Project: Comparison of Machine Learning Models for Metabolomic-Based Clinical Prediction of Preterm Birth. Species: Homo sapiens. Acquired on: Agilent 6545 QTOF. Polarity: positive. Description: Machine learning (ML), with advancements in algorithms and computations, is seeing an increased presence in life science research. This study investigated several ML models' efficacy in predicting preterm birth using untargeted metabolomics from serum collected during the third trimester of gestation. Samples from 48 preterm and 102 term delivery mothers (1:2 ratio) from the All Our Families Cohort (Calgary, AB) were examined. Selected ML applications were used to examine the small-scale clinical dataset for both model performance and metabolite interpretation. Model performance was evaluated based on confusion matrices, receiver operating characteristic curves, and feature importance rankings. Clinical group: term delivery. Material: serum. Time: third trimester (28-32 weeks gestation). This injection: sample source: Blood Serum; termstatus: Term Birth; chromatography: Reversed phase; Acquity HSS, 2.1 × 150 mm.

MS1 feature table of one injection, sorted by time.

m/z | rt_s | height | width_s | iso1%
648.451 | 402 | 6.9e2 | 9 | -
123.081 | 403 | 1.8e3 | 16 | -
248.129 | 403 | 5.8e2 | 4 | -
375.235 | 403 | 2.2e3 | 6 | 17
119.086 | 403 | 5.8e2 | 4 | -
271.115 | 404 | 2.4e3 | 5 | -
698.436 | 404 | 8.1e2 | 8 | -
360.211 | 404 | 1.8e3 | 8 | -
347.158 | 404 | 6.4e2 | 4 | -
535.307 | 404 | 5.6e2 | 12 | -
208.133 | 405 | 1.0e3 | 4 | -
238.144 | 405 | 5.7e2 | 5 | -
382.224 | 405 | 2.5e3 | 9 | -
265.177 | 405 | 8.9e2 | 6 | -
697.433 | 406 | 2.4e3 | 8 | -
239.126 | 406 | 1.2e3 | 4 | -
301.161 | 406 | 8.7e2 | 7 | -
253.178 | 406 | 6.5e2 | 4 | -
297.130 | 406 | 1.8e3 | 4 | -
148.562 | 406 | 1.6e3 | 4 | -
199.133 | 406 | 1.6e3 | 4 | -
741.459 | 406 | 1.3e3 | 8 | 34
255.091 | 406 | 1.2e3 | 4 | -
360.713 | 406 | 6.9e2 | 8 | -
261.109 | 406 | 3.7e3 | 3 | 13
177.089 | 406 | 1.1e3 | 4 | -
382.726 | 406 | 9.5e2 | 8 | -
296.116 | 406 | 8.9e2 | 3 | -
153.127 | 407 | 6.7e2 | 5 | -
123.091 | 407 | 6.5e2 | 3 | -
155.107 | 407 | 6.5e2 | 7 | -
226.974 | 407 | 2.2e3 | 3 | -
404.237 | 407 | 2.5e3 | 9 | 40
379.747 | 407 | 6.7e2 | 9 | -
334.237 | 408 | 2.4e3 | 3 | 24
193.120 | 408 | 1.9e3 | 5 | -
419.260 | 408 | 1.2e3 | 8 | 23
579.333 | 408 | 6.1e2 | 10 | -
251.125 | 408 | 1.9e3 | 8 | -
785.485 | 408 | 6.6e2 | 9 | 44
356.218 | 408 | 6.2e2 | 4 | -
147.031 | 408 | 6.5e2 | 89 | -
267.120 | 409 | 1.4e3 | 4 | -
329.193 | 409 | 6.4e2 | 10 | -
426.250 | 409 | 2.1e3 | 9 | -
126.549 | 409 | 9.1e2 | 4 | -
401.760 | 409 | 8.7e2 | 10 | 39
623.359 | 409 | 6.7e2 | 10 | -
231.099 | 409 | 1.1e3 | 4 | -
210.146 | 410 | 3.2e3 | 3 | 11
188.165 | 410 | 1.7e3 | 4 | -
217.082 | 410 | 6.0e2 | 4 | -
383.203 | 410 | 5.6e2 | 5 | -
345.188 | 410 | 7.5e2 | 5 | -
323.182 | 410 | 7.4e2 | 10 | -
269.136 | 410 | 2.0e3 | 4 | 16
426.752 | 410 | 8.8e2 | 9 | -
213.112 | 410 | 7.1e2 | 6 | -
423.773 | 411 | 1.0e3 | 9 | 43
463.286 | 411 | 7.9e2 | 10 | -
448.264 | 411 | 1.6e3 | 8 | 51
269.172 | 411 | 6.8e2 | 4 | -
219.175 | 412 | 1.0e3 | 3 | -
667.386 | 412 | 5.8e2 | 10 | -
445.786 | 412 | 8.0e2 | 9 | 52
327.177 | 413 | 2.6e3 | 4 | 15
205.120 | 413 | 4.4e3 | 4 | 11
315.177 | 413 | 2.9e3 | 3 | 16
470.277 | 413 | 1.4e3 | 7 | 43
467.799 | 413 | 7.0e2 | 8 | -
475.287 | 413 | 6.1e2 | 9 | -
264.158 | 413 | 1.3e3 | 4 | -
347.159 | 413 | 6.3e2 | 4 | -
369.141 | 414 | 1.7e3 | 4 | 21
389.213 | 414 | 1.2e3 | 8 | -
90.008 | 414 | 6.1e2 | 33 | -
259.054 | 414 | 1.5e3 | 3 | -
492.290 | 414 | 9.7e2 | 9 | -
519.312 | 414 | 5.9e2 | 9 | -
219.098 | 415 | 5.9e2 | 5 | -
489.812 | 415 | 5.6e2 | 10 | 48
301.198 | 415 | 2.7e3 | 5 | -
238.148 | 415 | 1.1e3 | 6 | -
142.056 | 415 | 9.8e2 | 4 | -
323.146 | 415 | 7.9e2 | 11 | -
355.172 | 415 | 6.1e2 | 4 | -
447.271 | 415 | 5.9e2 | 5 | -
271.151 | 415 | 2.1e3 | 5 | -
222.102 | 415 | 1.9e3 | 3 | 25
298.073 | 415 | 1.3e3 | 4 | -
137.096 | 415 | 1.2e3 | 7 | -
282.101 | 415 | 1.0e3 | 4 | -
180.138 | 415 | 8.0e2 | 4 | -
223.130 | 415 | 7.9e2 | 7 | -
202.120 | 415 | 7.4e2 | 5 | -
121.101 | 415 | 7.2e2 | 12 | -
112.036 | 415 | 6.7e2 | 4 | -
107.085 | 415 | 6.4e2 | 4 | -
149.133 | 415 | 6.2e2 | 7 | -
241.075 | 416 | 3.9e3 | 4 | 12
449.212 | 416 | 3.1e3 | 3 | 16
125.096 | 416 | 1.9e3 | 4 | -
157.122 | 416 | 1.6e3 | 4 | -
132.549 | 416 | 1.5e3 | 4 | -
203.128 | 416 | 1.3e3 | 4 | -
443.194 | 416 | 1.2e3 | 3 | -
302.044 | 416 | 8.4e2 | 4 | -
149.541 | 416 | 7.1e2 | 4 | -
287.080 | 416 | 6.4e2 | 5 | -
167.065 | 416 | 6.2e2 | 4 | -
153.091 | 416 | 9.6e2 | 4 | -
289.140 | 416 | 5.9e2 | 10 | -
411.227 | 416 | 5.8e2 | 10 | -
177.128 | 416 | 5.7e2 | 7 | -
244.191 | 416 | 3.2e3 | 4 | 14
226.181 | 417 | 3.5e3 | 4 | 14
514.303 | 417 | 8.2e2 | 8 | -
219.138 | 417 | 7.2e2 | 4 | -
433.240 | 417 | 8.4e2 | 8 | -
158.154 | 418 | 1.2e3 | 4 | -
279.039 | 418 | 2.1e3 | 3 | -
423.198 | 418 | 8.3e2 | 5 | -
122.964 | 418 | 1.0e3 | 84 | -
313.161 | 419 | 1.2e3 | 4 | -
193.120 | 419 | 1.2e3 | 6 | -
328.247 | 419 | 1.1e3 | 3 | -
256.130 | 419 | 8.0e2 | 3 | -
316.247 | 420 | 1.3e3 | 3 | -
337.161 | 420 | 7.3e2 | 9 | -
265.104 | 420 | 1.3e3 | 4 | -
169.086 | 420 | 1.6e3 | 14 | -
123.117 | 420 | 7.9e2 | 8 | -
259.131 | 421 | 7.5e2 | 6 | -
477.266 | 421 | 6.2e2 | 9 | -
167.107 | 421 | 6.1e2 | 8 | -
237.110 | 421 | 1.5e3 | 5 | -
209.151 | 421 | 1.2e3 | 5 | -
151.148 | 421 | 6.3e2 | 4 | -
253.141 | 422 | 2.3e3 | 4 | -
186.149 | 422 | 6.0e2 | 4 | -
265.141 | 423 | 1.5e3 | 15 | -
283.151 | 423 | 1.6e3 | 4 | -
383.203 | 423 | 7.2e2 | 7 | -
113.963 | 423 | 2.3e3 | 170 | -
211.133 | 423 | 7.8e2 | 4 | -
337.198 | 423 | 7.7e2 | 4 | -
313.198 | 423 | 9.5e2 | 4 | -
249.146 | 424 | 1.8e3 | 21 | -
236.162 | 424 | 1.3e3 | 10 | -
442.336 | 424 | 8.7e2 | 6 | -
292.152 | 425 | 1.1e3 | 4 | -
142.976 | 425 | 5.6e2 | 68 | -
535.344 | 425 | 2.0e3 | 9 | 29
291.120 | 425 | 1.7e3 | 5 | -
580.373 | 425 | 7.3e2 | 10 | -
381.187 | 425 | 5.9e2 | 10 | -
253.104 | 426 | 2.3e3 | 4 | 14
251.125 | 426 | 2.3e3 | 5 | -
191.164 | 426 | 1.2e3 | 4 | -
491.317 | 426 | 1.3e3 | 9 | -
624.400 | 426 | 9.2e2 | 10 | -
219.099 | 426 | 7.6e2 | 4 | -
579.370 | 426 | 2.8e3 | 9 | -
251.162 | 426 | 9.3e2 | 16 | -
285.203 | 427 | 7.7e2 | 4 | -
623.396 | 427 | 3.1e3 | 9 | -
68.993 | 427 | 3.5e3 | 88 | -
711.448 | 427 | 2.4e3 | 9 | -
253.178 | 427 | 1.9e3 | 4 | -
153.127 | 427 | 8.3e2 | 3 | -
101.950 | 427 | 7.8e2 | 75 | -
220.170 | 427 | 7.3e2 | 4 | -
386.754 | 427 | 7.2e2 | 9 | 41
367.219 | 428 | 1.9e3 | 9 | -
171.138 | 428 | 6.8e2 | 3 | -
490.297 | 428 | 1.7e3 | 6 | -
667.423 | 428 | 3.3e3 | 9 | -
269.136 | 428 | 9.6e2 | 6 | -
389.233 | 429 | 3.1e3 | 6 | 37
367.721 | 429 | 7.0e2 | 7 | -
535.287 | 429 | 6.7e2 | 7 | -
341.193 | 429 | 6.2e2 | 8 | -
164.079 | 429 | 5.7e2 | 5 | -
423.199 | 429 | 1.3e3 | 4 | -
755.474 | 429 | 1.3e3 | 9 | 37
668.425 | 429 | 9.8e2 | 10 | -
142.041 | 429 | 9.6e2 | 3 | -
292.189 | 429 | 7.3e2 | 5 | -
270.206 | 429 | 6.3e2 | 4 | -
163.075 | 430 | 4.4e3 | 8 | -
145.065 | 430 | 1.6e3 | 4 | -
117.070 | 430 | 9.4e2 | 4 | -
121.528 | 430 | 6.4e2 | 4 | -
799.500 | 430 | 9.6e2 | 8 | 34
712.452 | 430 | 7.7e2 | 9 | -
411.245 | 430 | 2.6e3 | 10 | -
203.094 | 430 | 6.6e2 | 4 | -
171.102 | 431 | 2.0e3 | 4 | -
238.104 | 431 | 5.6e2 | 2 | -
329.104 | 431 | 2.8e3 | 3 | 18
433.259 | 431 | 2.6e3 | 9 | 40
359.137 | 431 | 2.3e3 | 4 | 17
125.096 | 431 | 2.0e3 | 3 | -
292.211 | 431 | 1.6e3 | 3 | -
320.182 | 431 | 1.5e3 | 3 | -
382.144 | 431 | 1.1e3 | 4 | -
603.280 | 431 | 1.1e3 | 2 | 29
221.153 | 431 | 9.6e2 | 4 | -
609.291 | 431 | 7.9e2 | 3 | -
615.308 | 431 | 7.5e2 | 3 | -
602.273 | 431 | 6.4e2 | 2 | -
381.119 | 431 | 6.1e2 | 5 | -
107.085 | 431 | 6.0e2 | 4 | -
239.164 | 431 | 2.7e3 | 4 | 16
227.059 | 431 | 2.6e3 | 4 | -
263.161 | 431 | 2.3e3 | 6 | 14
185.570 | 431 | 2.3e3 | 4 | 20
158.154 | 431 | 1.8e3 | 4 | -
455.773 | 431 | 1.1e3 | 9 | -
376.127 | 431 | 5.6e2 | 5 | -
301.198 | 432 | 1.3e3 | 12 | 19
452.794 | 432 | 9.6e2 | 10 | -
369.122 | 432 | 7.4e2 | 4 | -
328.096 | 432 | 1.4e3 | 4 | -
430.780 | 432 | 1.3e3 | 8 | -
411.747 | 432 | 1.0e3 | 9 | 32
311.146 | 432 | 7.5e2 | 9 | -
373.219 | 432 | 2.4e3 | 6 | 20
477.285 | 432 | 2.0e3 | 8 | -
408.768 | 432 | 1.2e3 | 7 | -
499.298 | 433 | 1.6e3 | 8 | 20
353.193 | 433 | 8.2e2 | 4 | -
496.820 | 433 | 7.4e2 | 9 | -
455.272 | 433 | 2.2e3 | 10 | 17
261.144 | 433 | 2.0e3 | 2 | -
321.166 | 433 | 1.1e3 | 6 | -
431.283 | 433 | 5.7e2 | 8 | -
477.786 | 433 | 9.6e2 | 8 | 36
521.312 | 434 | 1.2e3 | 9 | 59
285.167 | 434 | 1.0e3 | 6 | -
499.799 | 434 | 7.9e2 | 8 | 40
488.300 | 434 | 1.3e3 | 3 | -
466.314 | 434 | 9.9e2 | 3 | -
390.228 | 434 | 5.7e2 | 4 | -
478.352 | 434 | 1.3e3 | 3 | 32
474.807 | 434 | 9.8e2 | 9 | -
233.114 | 435 | 8.9e2 | 4 | -
263.123 | 435 | 2.3e3 | 5 | 16
266.145 | 435 | 2.1e3 | 3 | 28
109.101 | 435 | 9.0e2 | 5 | -
150.072 | 435 | 7.1e2 | 5 | -
369.223 | 435 | 6.4e2 | 2 | -
339.177 | 435 | 6.3e2 | 6 | -
241.141 | 435 | 2.4e3 | 5 | -
131.002 | 435 | 2.3e3 | 4 | -
219.159 | 435 | 2.3e3 | 3 | -
188.000 | 435 | 2.2e3 | 3 | -
291.156 | 435 | 1.7e3 | 9 | -
172.028 | 435 | 1.2e3 | 4 | -
57.069 | 435 | 7.6e2 | 5 | -
175.080 | 435 | 7.4e2 | 4 | -
330.263 | 435 | 5.6e2 | 4 | -
127.112 | 436 | 2.7e3 | 4 | -
327.141 | 436 | 1.3e3 | 5 | -
217.119 | 436 | 1.1e3 | 5 | -
170.084 | 436 | 1.0e3 | 4 | -
313.097 | 436 | 8.9e2 | 5 | -
543.323 | 436 | 8.3e2 | 9 | -
345.224 | 436 | 2.8e3 | 7 | 16
320.101 | 436 | 1.1e3 | 4 | -
347.208 | 436 | 1.1e3 | 3 | 37
255.115 | 436 | 7.6e2 | 4 | -
518.833 | 437 | 6.7e2 | 9 | -
445.276 | 437 | 1.9e3 | 6 | 22
397.182 | 437 | 5.7e2 | 4 | -
209.115 | 437 | 1.5e3 | 5 | -
565.337 | 437 | 7.1e2 | 9 | -
440.248 | 437 | 6.9e2 | 7 | -
418.235 | 437 | 6.1e2 | 9 | 61
219.174 | 438 | 7.6e2 | 4 | -
247.130 | 438 | 9.2e2 | 7 | -
389.250 | 439 | 4.2e3 | 10 | -
267.157 | 439 | 1.2e3 | 11 | -
186.957 | 439 | 7.3e2 | 56 | -
433.275 | 439 | 3.1e3 | 10 | 17
428.321 | 439 | 8.5e2 | 9 | -
384.295 | 439 | 6.2e2 | 10 | -
472.347 | 440 | 5.9e2 | 12 | -
351.177 | 440 | 1.6e3 | 5 | -
378.151 | 440 | 9.4e2 | 4 | -
167.143 | 441 | 2.5e3 | 4 | 12
185.154 | 441 | 2.4e3 | 3 | 13
255.157 | 441 | 1.5e3 | 4 | -
123.117 | 441 | 1.3e3 | 4 | -
477.301 | 441 | 1.9e3 | 11 | 23
105.033 | 441 | 1.2e3 | 4 | -
159.554 | 441 | 1.1e3 | 3 | -
275.124 | 441 | 1.0e3 | 4 | -
337.198 | 441 | 8.7e2 | 5 | -
153.554 | 441 | 6.0e2 | 3 | -
249.109 | 442 | 2.0e3 | 5 | -
323.080 | 442 | 1.1e3 | 3 | -
277.139 | 442 | 2.6e3 | 3 | 13
390.249 | 442 | 2.4e3 | 4 | 18
169.053 | 442 | 1.8e3 | 3 | -
271.050 | 442 | 1.5e3 | 4 | -
259.129 | 442 | 9.8e2 | 4 | -
355.143 | 442 | 2.8e3 | 3 | 23
226.052 | 442 | 2.4e3 | 3 | 15
90.976 | 442 | 1.5e3 | 2 | -
216.097 | 442 | 1.5e3 | 3 | -
243.055 | 442 | 1.5e3 | 4 | -
84.959 | 442 | 1.5e3 | 9 | -
355.211 | 442 | 1.4e3 | 3 | 20
177.007 | 442 | 8.0e2 | 4 | -
220.935 | 442 | 7.2e2 | 2 | -
463.190 | 442 | 6.3e2 | 3 | -
288.921 | 442 | 6.1e2 | 3 | -
340.179 | 442 | 6.0e2 | 3 | -
125.986 | 443 | 3.0e3 | 76 | -
210.080 | 443 | 2.0e3 | 3 | -
267.079 | 443 | 1.2e3 | 3 | -
215.059 | 443 | 8.3e2 | 3 | -
199.181 | 443 | 7.5e2 | 3 | -
565.353 | 443 | 6.5e2 | 11 | -
247.093 | 443 | 6.0e2 | 4 | -
245.051 | 443 | 5.6e2 | 3 | -
158.154 | 443 | 1.0e3 | 3 | -
69.994 | 443 | 9.2e2 | 37 | -
296.255 | 443 | 9.2e2 | 3 | -
222.170 | 443 | 7.1e2 | 4 | -
267.193 | 443 | 5.7e2 | 6 | -
205.144 | 444 | 2.0e3 | 3 | -
218.115 | 444 | 6.5e2 | 3 | -
87.044 | 444 | 1.2e3 | 3 | -
387.205 | 444 | 7.6e2 | 3 | -
342.263 | 444 | 5.7e2 | 4 | -
402.169 | 444 | 1.0e3 | 2 | 43
332.182 | 444 | 7.6e2 | 4 | -
309.129 | 445 | 3.2e3 | 5 | 13
307.099 | 445 | 1.3e3 | 4 | -
301.285 | 445 | 7.2e2 | 3 | -
367.172 | 445 | 7.1e2 | 11 | -
237.110 | 445 | 6.4e2 | 6 | -
397.182 | 445 | 1.0e3 | 4 | -
299.146 | 445 | 9.3e2 | 5 | -
563.245 | 445 | 7.4e2 | 5 | -
57.069 | 445 | 1.9e3 | 5 | -
248.117 | 445 | 1.3e3 | 4 | 30
252.129 | 445 | 9.8e2 | 5 | -
112.991 | 445 | 6.2e2 | 7 | -
605.356 | 445 | 5.8e2 | 3 | -
511.234 | 446 | 3.0e3 | 3 | 28
371.098 | 446 | 2.1e3 | 5 | 18
339.219 | 446 | 1.9e3 | 3 | 45
349.204 | 446 | 1.7e3 | 3 | 31
107.966 | 446 | 1.1e3 | 5 | -
356.195 | 446 | 9.6e2 | 3 | 30
369.188 | 446 | 9.0e2 | 9 | -
349.157 | 446 | 8.7e2 | 5 | -
357.192 | 446 | 5.8e2 | 4 | -
355.195 | 446 | 2.8e3 | 3 | 38
459.292 | 446 | 2.5e3 | 4 | -
275.117 | 446 | 2.4e3 | 3 | 13
247.123 | 446 | 2.4e3 | 3 | -
365.125 | 446 | 2.3e3 | 3 | 17
481.274 | 446 | 1.5e3 | 3 | 24
109.101 | 446 | 1.4e3 | 7 | -
325.093 | 446 | 1.1e3 | 4 | -
388.088 | 446 | 1.1e3 | 4 | -
230.248 | 446 | 1.0e3 | 6 | -
475.257 | 446 | 9.9e2 | 4 | -
247.620 | 446 | 8.3e2 | 4 | -
512.203 | 446 | 8.1e2 | 4 | -
374.167 | 446 | 8.0e2 | 4 | 51
482.739 | 446 | 6.7e2 | 3 | 79
488.225 | 446 | 5.9e2 | 3 | -
366.182 | 446 | 5.7e2 | 5 | -
320.101 | 446 | 4.1e3 | 4 | 12
461.268 | 446 | 2.1e3 | 3 | -
240.129 | 446 | 1.6e3 | 4 | 35
309.167 | 446 | 1.6e3 | 19 | -
230.144 | 446 | 1.5e3 | 4 | 42
373.664 | 446 | 8.7e2 | 4 | -
131.930 | 446 | 6.5e2 | 11 | -
319.083 | 447 | 2.6e3 | 5 | -
183.069 | 447 | 1.0e3 | 4 | -
257.107 | 447 | 9.7e2 | 6 | -
276.156 | 447 | 6.8e2 | 3 | -
223.048 | 447 | 5.9e2 | 3 | -
178.070 | 447 | 7.3e2 | 5 | -
129.057 | 447 | 6.1e2 | 7 | -
321.084 | 447 | 5.7e2 | 5 | -
150.072 | 447 | 2.3e3 | 8 | 18
172.028 | 447 | 2.1e3 | 7 | -
170.084 | 447 | 1.8e3 | 8 | -
313.097 | 447 | 8.8e2 | 7 | -
318.075 | 448 | 1.6e3 | 7 | -
364.117 | 448 | 7.6e2 | 6 | -
245.115 | 448 | 2.7e3 | 3 | -
